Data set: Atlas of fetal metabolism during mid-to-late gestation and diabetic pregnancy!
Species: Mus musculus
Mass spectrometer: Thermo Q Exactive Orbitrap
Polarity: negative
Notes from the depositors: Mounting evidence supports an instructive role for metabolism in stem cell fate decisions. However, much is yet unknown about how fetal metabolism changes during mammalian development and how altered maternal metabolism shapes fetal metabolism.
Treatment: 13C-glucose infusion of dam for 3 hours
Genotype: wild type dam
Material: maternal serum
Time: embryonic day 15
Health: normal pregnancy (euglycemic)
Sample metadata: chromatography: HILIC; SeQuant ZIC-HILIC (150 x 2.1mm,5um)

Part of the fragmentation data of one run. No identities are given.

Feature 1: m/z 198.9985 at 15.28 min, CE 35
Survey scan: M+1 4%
mz <- c(58.9923, 68.9942, 78.9573, 128.9952, 130.9907, 146.9860, 154.9583, 180.9552)
rel <- c(24, 28, 3, 100, 2, 16, 11, 3)

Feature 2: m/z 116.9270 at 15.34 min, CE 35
mz <- c(59.0124, 60.9916, 72.9681, 73.0280, 99.9241, 116.9270)
rel <- c(3, 40, 19, 15, 16, 100)

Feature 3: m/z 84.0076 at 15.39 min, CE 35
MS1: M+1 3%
mz <- c(50.5121)
rel <- c(100)

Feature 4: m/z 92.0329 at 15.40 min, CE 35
mz <- c(73.0099, 75.9887, 92.0330)
rel <- c(4, 7, 100)

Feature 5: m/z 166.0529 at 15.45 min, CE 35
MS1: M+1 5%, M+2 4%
mz <- c(56.9943, 60.9916, 68.9942, 79.9557, 80.9636, 122.0314, 122.9659, 140.9765, 166.0527)
rel <- c(2, 5, 14, 36, 3, 1, 18, 10, 100)

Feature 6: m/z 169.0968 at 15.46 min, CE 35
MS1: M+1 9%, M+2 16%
mz <- c(71.0122, 125.0962, 142.1221, 169.0965)
rel <- c(7, 10, 8, 100)

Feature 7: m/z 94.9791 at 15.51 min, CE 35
mz <- c(76.9685, 94.9790)
rel <- c(100, 61)

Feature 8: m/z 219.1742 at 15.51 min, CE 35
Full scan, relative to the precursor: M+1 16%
mz <- c(219.0975, 219.1384, 219.1743, 219.2203, 219.2629)
rel <- c(1, 1, 100, 1, 1)

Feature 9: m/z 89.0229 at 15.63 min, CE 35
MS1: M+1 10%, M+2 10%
mz <- c(58.9078, 60.9915, 71.0123, 73.0100, 87.0072, 89.0229)
rel <- c(1, 1, 3, 3, 2, 100)

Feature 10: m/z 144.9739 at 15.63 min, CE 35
mz <- c(56.9943, 60.9916, 83.0486, 92.8651, 99.0414, 100.9840, 101.0594, 137.9014)
rel <- c(100, 12, 6, 2, 3, 18, 7, 2)

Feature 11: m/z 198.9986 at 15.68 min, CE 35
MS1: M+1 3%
mz <- c(58.9924, 68.9942, 78.9573, 128.9952, 130.9908, 146.9860, 154.9585)
rel <- c(20, 27, 2, 100, 2, 16, 8)

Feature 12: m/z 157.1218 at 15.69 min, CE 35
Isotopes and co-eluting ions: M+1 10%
mz <- c(74.0229, 78.9573, 113.0592, 113.0955, 134.9716, 157.1219)
rel <- c(3, 5, 6, 3, 8, 100)

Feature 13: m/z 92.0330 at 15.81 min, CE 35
mz <- c(56.0430, 73.0100, 75.9888, 92.0330)
rel <- c(3, 6, 5, 100)

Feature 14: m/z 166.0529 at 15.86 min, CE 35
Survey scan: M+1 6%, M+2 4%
mz <- c(56.9942, 59.9837, 60.9916, 68.9942, 79.9557, 79.9758, 80.9635, 96.9864, 122.0314, 122.9659, 140.9765, 166.0527)
rel <- c(3, 1, 9, 15, 34, 1, 3, 1, 2, 30, 18, 100)

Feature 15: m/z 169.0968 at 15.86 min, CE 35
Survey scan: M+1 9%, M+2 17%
mz <- c(66.9801, 71.0124, 102.9938, 122.9655, 125.0959, 142.1217, 152.1052, 169.0967)
rel <- c(5, 9, 5, 7, 7, 11, 6, 100)

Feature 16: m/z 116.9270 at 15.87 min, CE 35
mz <- c(59.0123, 60.9916, 65.9440, 72.9682, 73.0279, 99.9242, 116.9269)
rel <- c(3, 54, 2, 21, 16, 17, 100)

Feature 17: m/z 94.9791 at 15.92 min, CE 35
mz <- c(76.9684, 94.9790)
rel <- c(100, 58)

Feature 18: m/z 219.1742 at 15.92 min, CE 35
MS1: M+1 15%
mz <- c(219.0892, 219.1283, 219.1743, 219.2100, 219.2465, 219.2684)
rel <- c(1, 1, 100, 1, 1, 1)

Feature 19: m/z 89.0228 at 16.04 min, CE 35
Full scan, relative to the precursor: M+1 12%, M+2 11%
mz <- c(71.0123, 73.0100, 87.0070, 89.0229)
rel <- c(3, 2, 2, 100)

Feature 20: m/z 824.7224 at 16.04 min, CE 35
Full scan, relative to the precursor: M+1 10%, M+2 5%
mz <- c(129.0404, 166.0528, 188.9371, 199.8155, 400.8653, 433.3184, 496.9330, 506.8294, 527.6934, 612.7939, 659.0829, 718.7602)
rel <- c(12, 13, 17, 13, 21, 11, 13, 47, 11, 100, 12, 21)

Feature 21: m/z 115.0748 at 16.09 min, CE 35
mz <- c(59.9838, 62.9761, 68.9942, 71.0124, 71.0488, 74.0230, 115.0747)
rel <- c(9, 5, 14, 100, 11, 5, 44)

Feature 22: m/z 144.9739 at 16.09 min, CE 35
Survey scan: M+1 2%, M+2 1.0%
mz <- c(56.9943, 60.9916, 99.0411, 100.9840)
rel <- c(100, 13, 3, 20)

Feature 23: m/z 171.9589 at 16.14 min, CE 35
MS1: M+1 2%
mz <- c(58.8890, 65.9946, 66.0167, 70.9656, 84.9484, 112.8572, 154.9459, 154.9583)
rel <- c(8, 100, 8, 9, 8, 8, 89, 43)

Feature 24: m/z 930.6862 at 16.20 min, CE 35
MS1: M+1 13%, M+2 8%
mz <- c(188.9369, 215.8007, 391.1940, 400.8660, 491.2908, 612.7933, 718.7564)
rel <- c(22, 23, 22, 29, 23, 51, 100)

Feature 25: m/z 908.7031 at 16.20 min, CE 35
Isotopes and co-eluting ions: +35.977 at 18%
mz <- c(101.8680, 130.0321, 476.9914, 613.8539)
rel <- c(93, 88, 98, 100)

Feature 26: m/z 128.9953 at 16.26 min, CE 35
mz <- c(58.9924, 62.9832, 68.9942, 74.0302, 78.0171, 84.9893, 85.0279, 86.9744, 87.0072, 89.0230, 126.9988, 128.9953)
rel <- c(77, 2, 76, 2, 3, 4, 11, 2, 3, 15, 2, 100)

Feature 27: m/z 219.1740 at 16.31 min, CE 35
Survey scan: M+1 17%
mz <- c(219.0896, 219.1390, 219.1742, 219.2196, 219.2478, 219.2708)
rel <- c(1, 1, 100, 1, 1, 1)

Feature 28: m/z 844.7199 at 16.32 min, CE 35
mz <- c(59.9842, 71.0028, 74.0254, 139.0146, 249.9330, 272.3236, 429.4520, 468.8066, 506.8081, 655.1667)
rel <- c(95, 93, 77, 85, 100, 96, 94, 89, 98, 97)

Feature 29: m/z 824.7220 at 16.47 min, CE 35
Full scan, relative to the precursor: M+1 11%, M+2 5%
mz <- c(97.0595, 98.1232, 131.9584, 143.8685, 167.0601, 188.9396, 188.9570, 362.9136, 400.8658, 480.8177, 506.8298, 612.7941, 685.5567, 718.7546, 807.4907)
rel <- c(7, 5, 7, 7, 6, 9, 8, 8, 25, 7, 43, 100, 8, 24, 9)

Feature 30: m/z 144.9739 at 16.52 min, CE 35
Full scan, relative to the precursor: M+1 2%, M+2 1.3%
mz <- c(56.9943, 60.9916, 100.9840)
rel <- c(100, 14, 19)

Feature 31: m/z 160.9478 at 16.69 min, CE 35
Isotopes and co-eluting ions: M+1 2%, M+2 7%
mz <- c(60.9916, 72.9682, 116.9580)
rel <- c(100, 67, 13)

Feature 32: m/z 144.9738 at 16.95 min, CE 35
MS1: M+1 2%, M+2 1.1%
mz <- c(56.9943, 60.9916, 100.9840)
rel <- c(100, 15, 19)

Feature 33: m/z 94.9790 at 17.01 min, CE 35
mz <- c(76.9684, 94.9790)
rel <- c(100, 62)

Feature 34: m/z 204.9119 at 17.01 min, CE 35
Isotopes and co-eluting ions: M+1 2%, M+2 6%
mz <- c(56.9943, 59.9837, 72.9682, 114.9633, 130.9373, 178.9323, 204.9120)
rel <- c(79, 15, 9, 22, 3, 2, 100)

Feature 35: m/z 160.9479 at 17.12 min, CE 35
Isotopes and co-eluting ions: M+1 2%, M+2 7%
mz <- c(60.9916, 72.9682, 116.9580, 120.9707)
rel <- c(100, 66, 15, 2)

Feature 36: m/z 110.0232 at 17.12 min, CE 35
mz <- c(53.1119, 79.3905, 82.0622)
rel <- c(70, 100, 83)

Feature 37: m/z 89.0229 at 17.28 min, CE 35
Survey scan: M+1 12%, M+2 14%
mz <- c(71.0122, 73.0099, 89.0228)
rel <- c(4, 3, 100)

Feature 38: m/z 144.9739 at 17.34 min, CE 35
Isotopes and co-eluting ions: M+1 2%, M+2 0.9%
mz <- c(56.9943, 60.9916, 99.0411, 100.9840)
rel <- c(100, 13, 3, 22)

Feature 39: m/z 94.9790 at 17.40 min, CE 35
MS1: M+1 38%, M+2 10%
mz <- c(76.9684, 94.9790)
rel <- c(100, 59)

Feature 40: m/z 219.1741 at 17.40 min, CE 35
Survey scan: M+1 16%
mz <- c(60.9915, 219.1743)
rel <- c(1, 100)

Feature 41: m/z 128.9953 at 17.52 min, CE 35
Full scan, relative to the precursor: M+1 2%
mz <- c(58.9924, 67.0789, 68.9942, 85.0279, 89.0228, 128.9952)
rel <- c(74, 2, 61, 8, 3, 100)

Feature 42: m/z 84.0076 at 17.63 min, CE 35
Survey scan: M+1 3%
mz <- c(53.0195, 77.5813)
rel <- c(86, 100)

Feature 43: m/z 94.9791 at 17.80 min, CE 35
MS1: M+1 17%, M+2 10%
mz <- c(76.9685, 94.9790)
rel <- c(100, 61)

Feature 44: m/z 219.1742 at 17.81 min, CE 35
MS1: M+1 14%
mz <- c(219.0855, 219.1396, 219.1743, 219.2185, 219.2513)
rel <- c(1, 1, 100, 1, 1)

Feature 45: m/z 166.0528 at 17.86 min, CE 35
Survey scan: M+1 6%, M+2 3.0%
mz <- c(56.9943, 60.9916, 68.9942, 79.9557, 80.9636, 96.9867, 122.0314, 122.9659, 140.9765, 166.0527)
rel <- c(6, 19, 25, 37, 3, 2, 2, 69, 33, 100)

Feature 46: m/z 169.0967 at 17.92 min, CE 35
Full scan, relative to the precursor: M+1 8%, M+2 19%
mz <- c(55.8929, 60.8863, 71.0445, 92.8894, 104.9447, 125.0959, 142.1222, 147.1840, 169.0971)
rel <- c(6, 6, 6, 7, 8, 9, 16, 7, 100)

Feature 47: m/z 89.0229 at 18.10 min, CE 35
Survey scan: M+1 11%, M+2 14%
mz <- c(59.0124, 71.0123, 73.0099, 89.0229)
rel <- c(2, 4, 1, 100)

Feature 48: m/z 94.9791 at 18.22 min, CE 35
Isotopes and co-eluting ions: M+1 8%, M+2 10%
mz <- c(76.9684, 94.9790)
rel <- c(100, 57)

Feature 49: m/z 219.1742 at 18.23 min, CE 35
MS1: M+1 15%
mz <- c(219.0760, 219.0992, 219.1371, 219.1742, 219.2197, 219.2582)
rel <- c(1, 1, 1, 100, 1, 1)

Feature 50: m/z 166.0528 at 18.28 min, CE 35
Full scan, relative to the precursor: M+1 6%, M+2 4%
mz <- c(56.9943, 59.9837, 60.9916, 68.9942, 79.9557, 80.9636, 122.0309, 122.9659, 136.0513, 140.9765, 166.0527)
rel <- c(4, 1, 13, 19, 36, 2, 1, 40, 1, 20, 100)

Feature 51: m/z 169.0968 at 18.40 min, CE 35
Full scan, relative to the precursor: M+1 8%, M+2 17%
mz <- c(70.9704, 71.0122, 79.8908, 125.0953, 142.1222, 169.0970)
rel <- c(6, 6, 6, 10, 13, 100)
